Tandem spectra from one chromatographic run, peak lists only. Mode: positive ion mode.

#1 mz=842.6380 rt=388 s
[184.0735,11]
[657.5710,13]
[784.5859,100]
[842.6290,29]

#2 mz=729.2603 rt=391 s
[184.0722,28]
[264.2729,21]
[265.2719,14]
[339.2923,13]
[340.3877,13]
[531.5159,10]
[548.5220,41]
[549.5411,46]
[549.5736,10]
[566.5347,36]
[567.5348,22]
[567.5605,100]
[603.5009,18]
[603.5349,16]

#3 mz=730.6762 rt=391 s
[184.0722,10]
[310.3124,3]
[340.3939,100]
[589.5270,4]
[730.6719,27]

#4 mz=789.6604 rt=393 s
[184.0727,17]
[603.5312,12]
[604.5370,100]
[605.5494,19]
[731.6055,80]

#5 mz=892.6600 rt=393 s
[184.0726,10]
[614.5800,6]
[615.5759,10]
[632.6250,14]
[648.6176,10]
[650.6286,15]
[707.6011,91]
[707.6662,6]
[794.6547,17]
[810.6919,11]
[812.6488,6]
[812.6911,14]
[834.5965,100]
[874.6368,7]

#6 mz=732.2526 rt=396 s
[184.0730,100]
[185.0755,11]
[591.5289,7]
[714.6012,4]

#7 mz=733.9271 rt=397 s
[184.0733,100]
[185.0754,6]
[732.2227,5]

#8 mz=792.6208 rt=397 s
[184.0730,77]
[365.3062,4]
[605.5517,13]
[606.5557,19]
[607.5585,96]
[651.5354,68]
[734.5711,100]

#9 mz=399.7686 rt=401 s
[295.1953,31]
[321.2110,100]
[381.4249,8]
[382.4110,5]
[399.7682,16]

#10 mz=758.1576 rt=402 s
[184.0730,100]
[185.0785,7]

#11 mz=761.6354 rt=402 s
[86.0976,5]
[124.9995,11]
[184.0723,100]
[184.8568,8]
[184.9619,6]
[185.0744,43]
[497.3438,6]
[578.5240,4]
[759.1602,26]

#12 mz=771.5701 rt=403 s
[184.0733,18]
[262.2527,10]
[263.2563,7]
[561.5438,4]
[572.5406,5]
[573.5442,27]
[590.5543,7]
[591.5554,32]
[599.5040,4]
[609.5643,4]
[630.5376,4]
[723.4950,7]
[753.6091,100]
[760.5847,57]

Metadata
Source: Mus musculus
Study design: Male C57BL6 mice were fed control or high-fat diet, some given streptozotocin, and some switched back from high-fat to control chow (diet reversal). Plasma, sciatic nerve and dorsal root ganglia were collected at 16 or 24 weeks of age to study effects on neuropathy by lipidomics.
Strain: C57BL/6
Time: 24 weeks of age
Material: dorsal root ganglia
Treatment: control diet
Project: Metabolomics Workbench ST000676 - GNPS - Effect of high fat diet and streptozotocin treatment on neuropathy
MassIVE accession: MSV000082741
